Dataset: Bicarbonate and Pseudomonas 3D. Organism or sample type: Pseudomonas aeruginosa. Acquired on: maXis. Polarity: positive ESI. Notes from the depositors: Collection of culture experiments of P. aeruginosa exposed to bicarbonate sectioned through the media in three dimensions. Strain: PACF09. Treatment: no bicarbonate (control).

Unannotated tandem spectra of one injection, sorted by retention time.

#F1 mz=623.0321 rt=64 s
strong (>30%): 455.983 540.006 623.029
medium (5-30%): 126.011 152.060 167.938 170.116 171.952 206.966 243.935 254.031 260.939 267.947 273.277 342.970 352.958 363.943 370.836 370.916 392.830 393.973 394.995 413.963 457.101 457.980 467.267 475.998 477.993 479.001 491.559 495.025 517.990 536.038 541.004 558.047 586.941

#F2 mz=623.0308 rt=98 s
strong (>30%): 135.004 149.130 186.981 260.115 289.944 323.687 329.178 330.951 331.943 351.947 392.865 409.957 415.962 426.107 455.980 466.653 483.108 522.702 531.836 540.018 558.011 623.023
medium (5-30%): 142.938 143.983 224.986 248.921 285.322 306.042 336.956 372.979 393.969 414.744 457.968 477.978 541.010 550.078

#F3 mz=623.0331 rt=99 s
strong (>30%): 125.993 139.032 152.062 248.987 252.996 267.944 289.950 310.993 332.218 351.958 373.947 393.979 395.972 414.886 415.966 416.961 434.879 438.210 456.988 457.981 458.130 458.998 460.272 475.995 477.988 494.000 506.828 532.688 540.001 540.974 542.005 543.163 544.628 623.038
medium (5-30%): 548.759 557.619

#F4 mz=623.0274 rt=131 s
strong (>30%): 122.990 331.954 393.974 540.003 623.031
medium (5-30%): 139.072 212.913 227.134 283.883 288.983 311.158 318.969 323.225 329.954 333.944 334.988 337.098 348.191 355.057 357.153 372.967 411.974 415.966 419.083 442.001 442.247 443.795 455.997 464.290 477.991 485.072 486.750 497.882 511.146 541.001 551.169

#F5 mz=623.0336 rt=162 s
strong (>30%): 99.996 112.048 143.085 146.042 155.122 187.108 268.973 289.940 382.191 476.002 540.001 558.002 604.279 623.026
medium (5-30%): 247.121 274.937 291.001 351.973 359.238 360.259 368.001 368.924 393.224 393.957 395.960 402.461 408.216 409.169 456.001 474.908 477.984 494.035 525.091 531.125 540.996 547.103

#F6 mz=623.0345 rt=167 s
strong (>30%): 324.084 373.982 477.986 540.010 623.029
medium (5-30%): 112.051 136.062 178.058 194.200 203.109 205.083 215.001 224.134 225.117 242.113 251.102 268.928 289.957 333.938 336.959 351.974 378.926 391.995 397.841 398.960 434.200 443.674 455.976 458.982 461.207 470.232 496.300 508.190 526.764 558.020 558.053

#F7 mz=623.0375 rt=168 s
strong (>30%): 623.031
medium (5-30%): 129.102 131.163 213.145 229.122 270.877 284.148 336.040 344.075 344.175 349.951 357.161 363.019 368.970 382.187 413.147 422.974 435.962 449.740 454.220 456.206 470.211 477.971 478.001 484.919 490.776 518.570 526.791 548.708 567.539 583.139 587.876 597.161 613.200 621.274 621.312

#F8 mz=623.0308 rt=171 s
strong (>30%): 111.043 120.084 145.054 145.097 147.117 183.068 195.132 227.141 239.079 258.984 263.014 267.941 284.168 287.940 289.943 354.952 363.186 368.711 383.186 395.974 415.979 445.501 447.139 449.728 456.009 459.821 475.987 477.971 496.597 513.761 540.009 558.107 575.222 607.288 620.769 623.025

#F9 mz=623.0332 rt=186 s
strong (>30%): 163.125 187.152 201.129 210.071 226.991 238.127 248.081 267.931 268.097 269.116 289.944 290.929 306.046 329.954 358.112 359.136 360.954 393.973 412.214 426.895 450.175 456.001 456.090 459.258 461.800 478.008 487.715 517.738 527.398 540.001 540.983 543.149 558.022 582.371 621.443 623.037

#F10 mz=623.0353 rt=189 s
strong (>30%): 95.057 101.072 103.989 173.129 185.099 202.933 211.061 227.111 232.980 289.078 289.998 298.921 299.114 309.197 329.962 331.957 352.933 356.200 393.441 396.031 409.064 413.976 422.112 442.883 473.190 477.206 495.162 540.003 541.039 559.047 560.014 562.761 602.014 602.302 608.302 620.769

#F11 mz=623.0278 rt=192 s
strong (>30%): 84.085 125.990 174.140 183.144 185.088 196.094 247.940 254.132 254.157 297.143 302.139 328.961 331.950 334.933 353.960 361.668 373.121 393.967 395.849 400.199 409.088 415.976 436.917 444.072 455.977 456.990 465.074 477.993 497.000 516.617 530.035 538.526 540.009 558.027 582.294 620.903

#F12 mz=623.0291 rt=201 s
strong (>30%): 81.028 136.080 151.037 155.083 169.140 185.987 203.957 229.971 230.068 242.109 247.140 308.935 312.952 316.963 331.944 351.947 359.875 360.146 379.723 385.071 391.928 393.977 406.210 407.991 413.977 416.020 424.938 445.115 462.873 475.993 477.986 510.194 540.004 558.012 596.322 623.030

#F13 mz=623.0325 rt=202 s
strong (>30%): 86.062 111.076 112.059 172.072 211.144 215.140 254.132 269.940 271.161 277.155 282.054 299.137 316.909 329.950 352.025 357.194 362.954 379.095 440.038 459.492 477.995 478.105 516.458 526.207 540.010
medium (5-30%): 127.086 128.101 155.082 324.144 359.166 372.978 382.248 522.202 563.213 579.283 593.295

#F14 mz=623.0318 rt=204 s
strong (>30%): 99.990 104.049 127.086 129.102 155.093 163.031 195.010 209.133 220.919 233.120 259.125 270.972 296.164 309.036 334.944 341.227 346.054 348.302 365.055 368.882 388.821 401.720 413.179 437.204 446.727 455.038 455.839 456.009 457.988 461.830 494.000 495.268 540.006 558.005 582.913 623.028

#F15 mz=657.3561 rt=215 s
strong (>30%): 300.153
medium (5-30%): 129.102 152.057 155.090 171.069 203.101 204.107 211.150 215.100 229.083 245.125 270.069 299.130 301.162 304.680 327.136 340.201 349.015 359.234 369.287 408.188 413.256 430.917 433.281 437.037 437.981 440.806 442.477 459.079 464.911 498.521 531.739 549.854 569.225 638.309 657.358

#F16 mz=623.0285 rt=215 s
strong (>30%): 110.094 127.098 146.997 155.075 157.081 158.034 167.081 182.982 191.883 203.985 207.046 229.083 229.110 250.951 260.933 298.172 299.161 304.101 306.929 319.108 329.113 354.937 356.973 411.972 415.974 420.887 428.252 470.719 477.982 490.234 529.312 551.165 557.989 558.038 581.474 623.022

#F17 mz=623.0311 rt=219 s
strong (>30%): 170.942 184.073 189.131 203.058 203.103 207.996 210.913 213.052 270.949 286.135 288.048 288.932 295.196 305.972 321.163 331.947 335.217 353.224 395.944 396.241 402.804 405.754 447.210 447.925 475.994 477.975 484.875 494.936 500.822 516.192 525.004 525.186 539.998 558.006 558.048 606.602

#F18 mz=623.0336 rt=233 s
strong (>30%): 171.072 172.069 181.054 246.915 247.987 274.906 310.993 329.044 329.953 344.997 352.958 371.057 372.038 372.894 386.664 394.036 401.035 405.193 405.441 409.977 413.971 414.926 421.022 478.006 481.689 484.043 485.155 496.906 501.142 506.769 530.593 531.968 540.002 557.858 607.140 621.259

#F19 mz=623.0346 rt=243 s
strong (>30%): 110.073 136.057 141.104 177.112 211.095 215.006 226.982 229.122 230.113 245.942 283.170 283.974 296.917 331.214 371.062 394.028 399.174 413.971 420.945 432.995 433.914 452.996 455.993 456.149 458.934 465.173 475.983 480.961 483.095 501.917 540.010 555.176 585.363 599.758 606.157 623.030

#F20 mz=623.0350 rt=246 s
strong (>30%): 125.995 129.100 185.094 198.117 205.980 215.149 229.125 248.153 272.148 277.151 309.169 317.140 318.227 330.167 331.218 334.926 342.197 348.065 352.947 355.158 369.864 370.181 371.985 373.970 393.957 394.999 415.149 415.970 449.146 455.989 456.994 476.000 498.001 540.004 559.028 611.281

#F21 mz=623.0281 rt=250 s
strong (>30%): 132.103 187.043 218.057 232.992 249.166 250.089 266.089 271.807 282.127 289.950 292.916 295.934 301.210 306.947 308.114 308.771 312.003 324.947 337.222 353.979 362.349 389.072 393.978 396.799 415.963 455.981 483.103 499.848 507.230 514.964 522.693 536.830 540.005 562.963 604.269 623.032

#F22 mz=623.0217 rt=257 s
strong (>30%): 112.049 112.091 152.099 155.080 176.063 240.763 247.084 273.155 284.875 292.913 300.073 306.049 323.218 325.940 337.258 353.960 368.821 380.456 381.045 383.194 387.060 393.974 395.071 404.018 412.037 415.169 415.996 422.194 440.923 443.226 475.985 477.974 508.866 541.016 554.085 558.013

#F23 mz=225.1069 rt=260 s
strong (>30%): 179.062 180.065
medium (5-30%): 109.108 114.948 117.056 124.896 125.036 126.060 128.056 129.046 130.041 142.091 146.061 152.051 153.046 154.052 156.059 168.067 170.065 170.098 171.053 178.955 181.076 181.172 184.067 196.097 197.073 207.053 209.067 218.063

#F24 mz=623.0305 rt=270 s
strong (>30%): 103.004 168.000 184.062 193.050 214.910 219.068 225.019 228.972 233.172 274.929 292.991 293.999 298.931 304.188 321.031 329.968 333.959 343.257 373.962 380.107 386.954 391.967 410.976 436.979 472.865 474.172 476.030 483.099 528.910 532.202 536.885 540.011 544.224 544.864 560.011 623.032

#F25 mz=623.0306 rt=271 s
strong (>30%): 126.053 155.040 170.109 218.084 234.902 246.928 252.930 272.115 272.177 283.033 290.923 296.941 297.061 304.941 310.993 316.935 331.291 331.948 393.971 413.987 415.974 416.950 418.075 436.996 439.206 441.099 457.850 478.002 478.062 487.979 505.219 507.155 540.010 558.103 602.005 623.031

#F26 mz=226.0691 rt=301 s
strong (>30%): 179.061
medium (5-30%): 96.935 97.961 98.014 102.030 109.099 110.957 115.046 116.977 120.040 122.865 125.044 126.939 127.055 128.046 129.064 130.046 152.051 153.047 154.038 155.058 170.055 171.057 178.028 178.048 180.060 181.072 183.076 197.069 199.977 207.060 208.050 209.053 224.110

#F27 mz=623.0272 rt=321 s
strong (>30%): 140.063 168.023 186.989 208.886 211.141 222.121 226.045 227.084 231.103 265.182 268.901 278.985 281.090 287.876 294.934 294.957 295.234 310.993 330.141 334.948 359.234 373.966 385.221 386.262 393.326 448.822 455.996 475.987 478.003 479.001 495.383 505.017 540.000 550.177 554.670 623.032

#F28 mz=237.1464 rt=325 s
strong (>30%): 180.069 193.076 194.083 195.092
medium (5-30%): 58.974 136.923 139.966 145.109 152.045 153.064 156.987 159.058 160.065 162.925 164.040 166.073 167.056 168.068 169.089 177.048 177.122 179.061 184.070 191.143 194.126 196.093 207.063 222.079 223.007
weak (<5%): 226.073

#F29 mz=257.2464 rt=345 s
strong (>30%): 159.068 172.075 173.082 184.077 186.096
medium (5-30%): 65.908 106.075 132.055 133.062 137.035 144.079 146.068 154.936 158.057 158.097 158.860 160.073 161.212 166.083 171.090 173.122 174.083 175.062 176.074 177.123 182.096 185.005 185.083 187.098 197.075 198.089 202.156 220.087 224.092 241.041 255.100

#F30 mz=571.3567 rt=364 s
strong (>30%): 286.181
medium (5-30%): 117.983 135.074 153.906 172.077 198.087 200.044 211.084 222.076 226.147 235.973 248.103 282.174 286.128 287.183 298.941 305.264 317.919 332.943 343.415 353.007 358.963 361.056 366.165 368.974 386.989 395.051 414.073 419.108 423.138 453.212 458.096 481.205 487.106 493.077 539.906
